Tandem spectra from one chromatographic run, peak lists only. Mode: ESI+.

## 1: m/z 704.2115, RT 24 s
[365.1048, 999] [362.0961, 271] [163.0600, 136] [366.1082, 58] [325.1136, 54] [145.0496, 44] [353.0914, 43] [272.0645, 20] [363.0976, 20] [281.0699, 19].

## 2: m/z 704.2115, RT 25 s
[365.1047, 999] [362.0958, 259] [163.0598, 134] [366.1086, 58] [325.1126, 45] [353.0917, 43] [145.0492, 39] [272.0660, 25] [281.0706, 19] [363.0966, 14].

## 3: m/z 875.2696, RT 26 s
[362.0964, 999] [363.0984, 109] [533.1569, 89] [533.6536, 51] [353.0899, 46] [364.0920, 20] [534.1622, 12] [281.0669, 12].

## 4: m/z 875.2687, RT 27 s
[362.0964, 999] [533.1531, 118] [363.0994, 68] [533.6564, 55] [353.0929, 36] [534.1558, 20] [364.0935, 18] [272.0613, 15] [281.0721, 13].

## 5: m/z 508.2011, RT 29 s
[120.0805, 999] [166.0864, 775] [121.0836, 131] [365.1032, 92] [149.0615, 90] [167.0875, 53] [191.0374, 44] [145.0496, 38] [272.0635, 33] [131.0482, 32].

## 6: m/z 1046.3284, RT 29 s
[362.0970, 999] [533.1534, 475] [365.1073, 230] [533.6572, 159] [363.0992, 104] [325.1111, 97] [343.1221, 77] [534.1563, 73] [163.0591, 71] [366.1100, 33].

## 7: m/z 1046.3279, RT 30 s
[362.0962, 999] [533.1557, 411] [365.1045, 217] [533.6567, 208] [363.0981, 87] [163.0595, 74] [325.1142, 71] [343.1232, 67] [534.1641, 40] [360.1487, 39].

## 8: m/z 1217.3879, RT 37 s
[533.1559, 999] [362.0968, 995] [533.6567, 518] [365.1050, 263] [534.1618, 147] [325.1137, 125] [704.2140, 104] [343.1215, 84] [360.1493, 76] [363.0931, 74].

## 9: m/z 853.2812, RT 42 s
[511.1618, 999] [512.1693, 214] [365.1076, 165] [366.1057, 88] [513.1747, 83] [204.0860, 80] [435.1188, 62] [186.0759, 48] [321.0516, 44] [366.1409, 42].

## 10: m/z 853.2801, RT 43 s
[511.1623, 999] [512.1645, 240] [204.0864, 159] [365.1069, 115] [366.1347, 85] [168.0669, 83] [186.0729, 52] [513.1959, 42] [435.1239, 41] [362.1046, 40].

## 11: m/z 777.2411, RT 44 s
[362.0963, 999] [435.1233, 868] [276.9976, 240] [397.0393, 227] [433.0230, 173] [279.0412, 170] [365.1092, 169] [434.0277, 156] [295.0179, 143] [353.0922, 129].

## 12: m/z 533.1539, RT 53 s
[362.0957, 999] [272.0634, 518] [191.0388, 333] [353.0899, 204] [321.0583, 157] [281.0650, 151] [263.0603, 135] [200.0430, 122] [273.0659, 107] [365.1047, 107].

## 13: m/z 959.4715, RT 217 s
[286.1761, 999] [183.1508, 260] [211.1454, 245] [287.1800, 149] [189.1234, 127] [197.1270, 64] [858.4080, 55] [385.2402, 51] [830.6287, 48] [825.8832, 41].

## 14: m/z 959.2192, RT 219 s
[286.1752, 999] [211.1423, 173] [183.1490, 160] [385.2437, 54] [858.8972, 47] [184.1514, 42] [858.4411, 37] [228.1723, 35] [143.1400, 35] [948.6874, 34].

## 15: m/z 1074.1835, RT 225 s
[286.1762, 999] [211.1417, 204] [183.1469, 157] [940.4279, 89] [1074.1801, 68] [909.1860, 66] [853.8669, 55] [189.1212, 52] [843.3340, 50] [625.7919, 46].

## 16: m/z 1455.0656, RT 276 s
[321.1804, 999] [293.1859, 557] [305.1842, 439] [277.1917, 397] [1437.5605, 355] [1437.3154, 347] [1441.5474, 346] [515.3213, 341] [1441.3165, 331] [291.1686, 329].

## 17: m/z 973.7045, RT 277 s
[515.3220, 999] [277.1909, 774] [305.1893, 762] [434.7487, 461] [484.2827, 412] [183.1491, 339] [164.1058, 327] [516.3232, 326] [354.1790, 311] [205.1185, 290].

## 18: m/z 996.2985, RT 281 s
[226.1200, 999] [211.1446, 495] [268.1666, 463] [183.1491, 456] [245.1275, 309] [473.2415, 295] [578.2984, 280] [410.2383, 254] [367.2354, 237] [120.0802, 232].

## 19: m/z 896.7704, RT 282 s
[226.1201, 999] [227.1035, 360] [410.2437, 352] [169.0980, 343] [183.1479, 307] [268.1634, 277] [245.1295, 252] [473.2396, 249] [460.2139, 216] [198.1204, 215].

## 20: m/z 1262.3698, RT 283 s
[1072.0586, 999] [226.1181, 868] [410.2395, 775] [1071.5619, 734] [268.1665, 724] [211.1450, 718] [1072.5581, 520] [367.2318, 503] [453.2471, 498] [473.2401, 466].

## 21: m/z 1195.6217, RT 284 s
[226.1195, 999] [1136.1107, 748] [410.2403, 686] [1143.6449, 639] [453.2426, 582] [1135.6061, 558] [268.1662, 513] [183.1479, 507] [1136.6165, 454] [211.1438, 451].

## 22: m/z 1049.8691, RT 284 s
[226.1188, 999] [136.0761, 607] [211.1439, 487] [183.1474, 455] [159.0907, 424] [217.1356, 408] [233.1264, 392] [373.1884, 377] [453.2435, 356] [354.1769, 335].

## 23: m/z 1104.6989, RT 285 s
[226.1188, 999] [410.2395, 548] [211.1435, 500] [1071.5575, 499] [183.1495, 481] [268.1652, 460] [473.2370, 445] [1072.0585, 441] [340.1658, 383] [367.2305, 310].

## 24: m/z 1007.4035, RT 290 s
[226.1180, 999] [211.1432, 619] [340.1586, 617] [268.1640, 488] [183.1498, 462] [473.2386, 441] [244.1642, 350] [584.8082, 336] [136.0763, 323] [578.2966, 316].

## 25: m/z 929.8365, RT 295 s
[226.1177, 999] [183.1480, 673] [345.1764, 659] [211.1436, 552] [640.3649, 449] [753.4396, 333] [507.2181, 316] [217.1328, 308] [110.0705, 249] [245.1334, 249].

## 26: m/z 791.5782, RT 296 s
[226.1196, 999] [345.1752, 645] [183.1491, 579] [211.1430, 406] [640.3821, 260] [436.2505, 248] [507.2234, 243] [217.1344, 241] [230.1140, 191] [753.4462, 172].

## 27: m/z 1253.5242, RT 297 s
[438.2342, 999] [226.1180, 688] [439.2346, 398] [436.2522, 357] [211.1420, 301] [511.2879, 279] [323.1725, 252] [183.1485, 246] [327.1690, 240] [687.3798, 230].

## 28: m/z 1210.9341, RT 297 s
[226.1182, 999] [211.1465, 501] [183.1486, 461] [598.3075, 273] [1059.6138, 242] [204.0863, 231] [169.1346, 227] [327.1656, 210] [115.0870, 187] [436.2559, 180].

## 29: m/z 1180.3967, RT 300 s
[226.1192, 999] [211.1445, 431] [183.1477, 413] [323.1715, 370] [436.2568, 365] [511.2864, 269] [1059.6273, 197] [453.2421, 196] [1143.6473, 193] [437.2537, 185].

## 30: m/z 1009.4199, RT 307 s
[226.1174, 999] [183.1479, 379] [211.1441, 374] [341.1813, 286] [511.2869, 229] [436.2547, 227] [323.1698, 227] [198.1223, 183] [470.2397, 182] [598.3033, 181].

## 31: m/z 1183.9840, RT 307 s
[226.1171, 999] [183.1489, 306] [323.1691, 240] [436.2498, 238] [1172.1063, 223] [211.1413, 222] [198.1236, 217] [341.1820, 201] [511.2841, 197] [470.2462, 172].

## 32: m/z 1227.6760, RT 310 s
[226.1177, 999] [436.2521, 399] [323.1693, 385] [211.1415, 360] [183.1462, 240] [624.3690, 235] [381.2099, 230] [1144.6661, 223] [507.2438, 205] [309.1549, 186].

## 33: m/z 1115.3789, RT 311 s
[226.1182, 999] [183.1481, 442] [211.1427, 406] [323.1721, 350] [598.2987, 305] [624.3700, 301] [453.2449, 278] [436.2512, 267] [470.2464, 221] [1059.6132, 208].

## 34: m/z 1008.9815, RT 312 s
[226.1191, 999] [211.1424, 481] [183.1499, 475] [436.2556, 378] [323.1692, 337] [624.3755, 290] [453.2439, 286] [697.3658, 243] [245.1280, 242] [198.1204, 241].

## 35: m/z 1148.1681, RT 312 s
[226.1192, 999] [211.1438, 468] [183.1481, 451] [697.3701, 232] [470.2425, 211] [598.3014, 203] [323.1696, 196] [436.2574, 180] [441.2504, 178] [310.2180, 164].

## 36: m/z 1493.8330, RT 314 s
[226.1195, 999] [286.1394, 737] [381.2109, 652] [436.2576, 623] [268.1270, 402] [323.1696, 326] [399.2216, 323] [598.3013, 317] [624.3731, 307] [183.1472, 281].

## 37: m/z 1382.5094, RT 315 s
[1363.7256, 999] [410.2393, 882] [1364.7316, 862] [566.3265, 705] [226.1195, 637] [1284.6960, 632] [268.1647, 619] [1365.7291, 538] [578.2985, 533] [473.2397, 523].

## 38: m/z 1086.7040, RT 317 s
[226.1189, 999] [183.1502, 380] [211.1425, 335] [268.1278, 293] [381.2125, 266] [286.1367, 263] [323.1701, 242] [399.2264, 200] [436.2526, 195] [198.1234, 194].

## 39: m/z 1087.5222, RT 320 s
[226.1176, 999] [211.1448, 513] [436.2540, 424] [323.1711, 390] [183.1502, 385] [624.3681, 253] [862.4869, 243] [453.2502, 238] [399.2216, 218] [1059.6199, 212].

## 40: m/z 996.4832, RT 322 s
[226.1190, 999] [183.1506, 438] [211.1443, 401] [436.2604, 247] [507.2254, 246] [198.1235, 243] [511.2852, 237] [323.1694, 219] [411.2457, 202] [115.0855, 177].

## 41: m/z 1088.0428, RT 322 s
[226.1188, 999] [227.1207, 418] [453.2500, 410] [211.1444, 397] [183.1489, 366] [436.2593, 330] [268.1241, 288] [323.1708, 278] [889.5114, 210] [136.0738, 199].

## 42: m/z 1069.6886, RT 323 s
[226.1181, 999] [183.1484, 392] [211.1461, 308] [245.1272, 274] [323.1718, 251] [354.1754, 239] [198.1259, 229] [268.1664, 217] [862.4820, 211] [436.2546, 193].

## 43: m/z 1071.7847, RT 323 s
[226.1179, 999] [511.2883, 280] [198.1229, 247] [624.3679, 237] [323.1713, 236] [183.1491, 235] [354.1766, 226] [436.2571, 190] [110.0694, 186] [217.1365, 179].

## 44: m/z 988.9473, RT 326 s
[226.1173, 999] [211.1449, 395] [436.2542, 255] [697.3682, 185] [282.1801, 176] [169.1325, 173] [327.1634, 167] [227.1218, 165] [624.3681, 161] [533.3084, 160].

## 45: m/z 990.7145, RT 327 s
[226.1160, 999] [183.1495, 476] [211.1443, 423] [323.1735, 267] [470.2381, 248] [354.1743, 224] [198.1258, 219] [453.2488, 219] [227.1201, 217] [436.2538, 205].

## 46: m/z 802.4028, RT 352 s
[337.2747, 999] [338.2756, 369] [220.0381, 190] [250.0462, 105] [556.3011, 104] [183.1499, 82] [84.0442, 65] [169.1320, 62] [416.8905, 57] [478.2918, 57].

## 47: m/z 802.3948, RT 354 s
[337.2745, 999] [338.2777, 209] [220.0385, 113] [152.0694, 106] [217.0795, 98] [339.2848, 92] [263.2344, 89] [437.1859, 88] [268.9979, 85] [556.3124, 84].

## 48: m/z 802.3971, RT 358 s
[337.2719, 999] [556.3021, 383] [557.3071, 347] [338.2745, 270] [538.2908, 230] [152.0703, 214] [220.0350, 150] [604.3277, 146] [586.3152, 130] [122.0582, 118].

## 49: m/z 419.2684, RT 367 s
[265.1324, 999] [247.1216, 786] [229.1111, 209] [266.1367, 149] [211.0986, 130] [283.1452, 97] [419.2704, 71] [248.1254, 56] [230.1165, 51] [149.0161, 21].

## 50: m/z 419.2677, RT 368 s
[265.1318, 999] [247.1206, 626] [211.1012, 184] [229.1129, 168] [283.1403, 161] [266.1349, 102] [248.1243, 60] [419.2676, 53] [121.0969, 50] [139.0358, 41].

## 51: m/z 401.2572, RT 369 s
[265.1323, 999] [247.1224, 455] [211.1023, 206] [229.1088, 165] [249.1552, 75] [267.1354, 74] [233.9451, 53] [327.1879, 49] [285.1556, 47] [349.9852, 47].

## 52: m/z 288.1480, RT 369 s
[265.1313, 999] [247.1209, 588] [229.1138, 202] [211.1018, 169] [283.1427, 97] [233.0732, 69] [248.1227, 64] [266.1296, 59] [80.9638, 48] [155.0221, 46].

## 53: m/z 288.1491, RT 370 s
[265.1349, 999] [247.1213, 293] [211.0951, 245] [229.1151, 182] [266.1365, 135] [186.9898, 107] [198.0125, 86] [198.9114, 72] [151.0228, 72] [97.9696, 71].

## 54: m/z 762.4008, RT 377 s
[516.3082, 999] [184.0731, 276] [517.3080, 271] [152.0739, 220] [134.0616, 170] [276.0638, 168] [547.3300, 148] [122.0587, 141] [392.3160, 118] [546.3242, 118].

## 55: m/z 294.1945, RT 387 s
[275.1524, 999] [167.0225, 559] [131.0010, 505] [239.1315, 461] [149.0121, 401] [257.1407, 398] [223.0473, 265] [276.1616, 213] [109.1018, 202] [240.1409, 129].

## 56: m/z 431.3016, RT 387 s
[223.0495, 999] [275.1528, 760] [331.1786, 723] [349.1891, 623] [203.1113, 504] [293.1628, 429] [149.0117, 386] [167.0232, 369] [294.1938, 323] [131.0018, 262].

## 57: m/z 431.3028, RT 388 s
[223.0473, 999] [275.1521, 790] [349.1901, 647] [331.1787, 586] [131.0010, 479] [167.0226, 422] [149.0110, 396] [294.1926, 326] [257.1445, 290] [203.1129, 242].

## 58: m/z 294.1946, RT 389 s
[275.1509, 999] [167.0233, 414] [223.0520, 318] [276.1566, 288] [149.0103, 284] [131.0017, 271] [257.1407, 264] [239.1339, 220] [265.1451, 103] [257.2089, 99].

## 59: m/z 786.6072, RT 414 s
[184.0733, 999] [603.5334, 205] [604.5341, 110] [125.0013, 76] [337.2699, 57] [602.5127, 46] [245.2276, 45] [185.0720, 44] [569.3282, 36] [165.0152, 35].

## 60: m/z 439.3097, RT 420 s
[275.1535, 999] [293.1645, 350] [257.1414, 309] [276.1583, 102] [294.1636, 100] [239.1337, 96] [311.1790, 46] [201.1807, 26] [235.0123, 24] [215.9297, 22].

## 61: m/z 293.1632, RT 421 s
[275.1526, 999] [257.1408, 411] [293.1629, 403] [239.1343, 202] [276.1510, 113] [277.1878, 53] [110.9743, 51] [95.0962, 50] [258.1407, 46] [112.9939, 42].

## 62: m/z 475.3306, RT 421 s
[275.1532, 999] [293.1635, 373] [257.1411, 219] [239.1326, 147] [276.1521, 85] [311.1725, 46] [294.1648, 42] [258.1476, 41] [277.1802, 40] [277.1535, 32].

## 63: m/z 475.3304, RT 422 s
[275.1518, 999] [293.1618, 455] [257.1435, 191] [276.1562, 107] [258.1439, 101] [239.1312, 95] [294.1597, 45] [386.9677, 39] [277.1574, 38] [473.3003, 37].

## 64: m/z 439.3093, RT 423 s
[275.1520, 999] [293.1633, 403] [257.1432, 305] [239.1311, 148] [276.1548, 125] [258.1489, 65] [149.0269, 40] [269.0383, 39] [235.0137, 33] [95.0748, 32].

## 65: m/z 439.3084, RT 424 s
[275.1535, 999] [293.1623, 302] [276.1559, 236] [239.1312, 115] [257.1435, 105] [311.1702, 95] [295.1625, 68] [258.1440, 54] [337.1899, 48] [294.1629, 47].

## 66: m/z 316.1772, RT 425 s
[275.1533, 999] [293.1635, 537] [239.1323, 368] [149.0626, 193] [257.1454, 168] [258.1458, 140] [201.0239, 90] [189.0072, 88] [276.1588, 88] [96.0524, 84].

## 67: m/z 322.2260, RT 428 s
[303.1839, 999] [223.0474, 533] [131.0006, 464] [149.0122, 387] [167.0250, 374] [285.1707, 304] [268.1726, 191] [224.0547, 175] [267.1621, 166] [304.1883, 141].

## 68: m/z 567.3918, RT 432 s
[303.1830, 999] [301.1680, 366] [304.1849, 266] [321.1951, 263] [285.1751, 235] [567.3929, 212] [267.1612, 140] [283.1563, 130] [284.1549, 70] [265.1435, 64].

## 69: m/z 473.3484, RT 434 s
[303.1839, 999] [223.0487, 933] [359.2085, 582] [322.2285, 528] [217.1291, 448] [377.2188, 447] [167.0215, 270] [285.1759, 243] [267.1615, 219] [149.0122, 201].

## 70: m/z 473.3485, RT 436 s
[303.1852, 999] [223.0491, 735] [377.2199, 508] [285.1716, 430] [321.1952, 427] [359.2127, 404] [217.1260, 393] [322.2274, 340] [304.1868, 280] [149.0105, 271].

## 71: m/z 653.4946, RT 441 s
[325.2348, 999] [351.2503, 775] [326.2387, 168] [352.2524, 129] [315.1617, 107] [351.1736, 81] [321.1769, 56] [363.2045, 55] [81.0699, 53] [335.2546, 47].

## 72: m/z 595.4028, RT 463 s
[335.1891, 999] [317.1801, 813] [336.1942, 245] [318.1848, 110] [337.1950, 42] [339.2952, 32] [323.1978, 32] [301.2041, 29] [319.2227, 27] [319.1641, 25].

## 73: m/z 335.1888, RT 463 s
[335.1884, 999] [317.1798, 901] [149.0125, 238] [177.0198, 213] [318.1859, 183] [165.0096, 162] [187.0056, 143] [333.1519, 123] [112.9897, 121] [209.0239, 119].

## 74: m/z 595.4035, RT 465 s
[335.1914, 999] [317.1782, 905] [318.1817, 190] [336.1920, 92] [337.2101, 59] [339.2908, 48] [353.2003, 47] [301.1987, 43] [400.6864, 35] [313.2707, 30].

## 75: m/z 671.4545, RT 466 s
[335.1903, 999] [337.2027, 487] [317.1774, 448] [319.1955, 138] [338.2088, 125] [336.1942, 110] [355.2120, 86] [393.2244, 69] [353.1986, 55] [318.1766, 47].

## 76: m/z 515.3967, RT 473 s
[223.0490, 999] [231.1409, 880] [331.2150, 511] [313.2106, 291] [112.0247, 287] [387.2433, 285] [350.2573, 249] [332.2180, 167] [405.2469, 166] [350.7563, 153].

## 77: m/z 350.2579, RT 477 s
[331.2149, 999] [313.2091, 441] [167.0221, 380] [313.2712, 282] [295.1938, 273] [95.0861, 236] [223.0488, 235] [149.0089, 168] [131.0032, 159] [314.2704, 140].

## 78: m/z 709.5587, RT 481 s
[353.2655, 999] [379.2818, 863] [354.2685, 211] [380.2849, 143] [363.7635, 31] [381.2824, 29] [355.2729, 29] [363.2723, 22] [376.7759, 20] [223.0468, 13].

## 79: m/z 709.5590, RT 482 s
[353.2664, 999] [379.2814, 839] [380.2843, 217] [354.2714, 202] [355.2785, 53] [223.0529, 35] [337.1952, 32] [377.2665, 32] [361.2050, 31] [184.0705, 27].

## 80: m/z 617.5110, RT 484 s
[617.5062, 999] [335.1666, 881] [337.1676, 451] [336.1709, 314] [353.1776, 279] [334.1719, 269] [225.0423, 186] [189.0070, 163] [333.1483, 153] [540.0067, 140].

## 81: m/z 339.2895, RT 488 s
[337.2066, 999] [189.0028, 283] [131.0001, 267] [185.0122, 195] [170.9960, 177] [174.9869, 176] [166.9991, 147] [157.0150, 129] [118.9784, 125] [140.9834, 125].

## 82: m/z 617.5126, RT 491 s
[617.5113, 999] [335.1682, 624] [337.1673, 255] [336.1681, 241] [334.1677, 186] [355.2155, 151] [353.1874, 119] [558.0093, 118] [339.1718, 114] [540.0204, 110].

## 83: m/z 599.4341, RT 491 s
[337.2054, 999] [319.1935, 295] [355.2167, 285] [338.2090, 189] [320.1958, 62] [356.2175, 46] [321.2301, 34] [314.2821, 22] [339.2054, 20] [109.1027, 19].

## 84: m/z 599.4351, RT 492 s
[337.2056, 999] [355.2167, 271] [319.1942, 252] [338.2094, 181] [320.2042, 84] [339.2141, 60] [321.2316, 38] [356.2204, 27] [304.2254, 24] [315.2909, 22].

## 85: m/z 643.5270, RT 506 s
[643.5233, 999] [339.2865, 103] [184.0719, 80] [327.0165, 43] [154.0009, 43] [161.0111, 39] [368.0706, 38] [415.7843, 36] [213.0475, 35] [253.2292, 32].

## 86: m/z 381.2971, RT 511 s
[189.0052, 999] [185.0118, 717] [174.9890, 628] [203.0221, 504] [199.0289, 394] [170.9947, 389] [191.0016, 310] [187.0064, 254] [142.9943, 247] [205.0170, 206].

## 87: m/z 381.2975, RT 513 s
[189.0060, 999] [174.9901, 899] [185.0106, 872] [199.0260, 478] [191.0021, 443] [203.0230, 430] [170.9971, 386] [131.0003, 358] [140.9853, 308] [153.0216, 297].

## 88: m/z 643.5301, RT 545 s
[643.5267, 999] [640.9521, 113] [640.9059, 102] [391.3049, 76] [537.3132, 67] [641.4335, 65] [385.1414, 61] [313.2721, 59] [539.0779, 59] [341.2949, 57].

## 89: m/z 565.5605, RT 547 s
[310.3123, 999] [282.2800, 527] [281.2912, 196] [299.3031, 166] [311.3157, 161] [327.3389, 156] [283.2820, 122] [309.3256, 120] [197.1261, 90] [312.3199, 71].

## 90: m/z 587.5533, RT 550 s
[587.5461, 999] [313.2658, 104] [363.9538, 71] [190.1503, 57] [265.1373, 52] [123.1167, 46] [580.2576, 46].

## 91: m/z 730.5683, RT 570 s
[184.0733, 999] [337.2747, 212] [339.2928, 119] [340.3005, 74] [392.3004, 49] [589.5632, 49] [365.3191, 42] [728.0204, 40] [123.1164, 39] [728.4819, 38].

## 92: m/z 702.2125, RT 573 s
[184.0733, 999] [355.0706, 829] [299.0606, 571] [223.0631, 487] [359.0310, 337] [225.0415, 304] [356.0675, 240] [285.0097, 204] [371.0929, 203] [360.0315, 195].

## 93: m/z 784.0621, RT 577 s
[184.0738, 999] [447.2950, 55] [175.1313, 54] [185.0774, 46] [621.4084, 43] [679.4557, 39] [233.1739, 34] [86.0976, 28] [563.3778, 26] [506.3359, 25].

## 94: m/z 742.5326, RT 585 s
[601.5195, 999] [602.5197, 444] [605.5508, 287] [603.5292, 193] [184.0712, 183] [109.1021, 163] [306.2781, 142] [135.1135, 138] [123.1167, 125] [440.3869, 99].

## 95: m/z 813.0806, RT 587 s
[184.0731, 999] [447.2899, 280] [621.4235, 263] [563.3729, 247] [680.4619, 198] [389.2495, 167] [679.4564, 157] [233.1785, 139] [795.5455, 120] [97.0653, 112].

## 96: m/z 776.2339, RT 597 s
[355.0706, 999] [359.0272, 522] [299.0631, 464] [371.1006, 307] [285.0093, 275] [356.0704, 274] [223.0643, 211] [300.0604, 173] [225.0421, 167] [297.0825, 164].

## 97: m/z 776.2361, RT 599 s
[355.0713, 999] [359.0274, 662] [299.0627, 635] [356.0697, 443] [223.0629, 411] [371.0997, 347] [285.0110, 292] [341.0164, 269] [225.0398, 250] [445.1267, 218].

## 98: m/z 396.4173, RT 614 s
[396.4214, 999] [172.1694, 131] [200.1979, 120] [394.3461, 91] [284.2945, 72] [116.1140, 52] [134.1160, 44] [150.0677, 43] [195.0153, 41] [242.2861, 40].

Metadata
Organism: Homo sapiens
Acquired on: maXis
This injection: extract: methanol-water (4:1); clinical group: healthy; method: positive ESI, C18 RP-UPLC, maXis Impact, 5 uL injection; material: breast milk
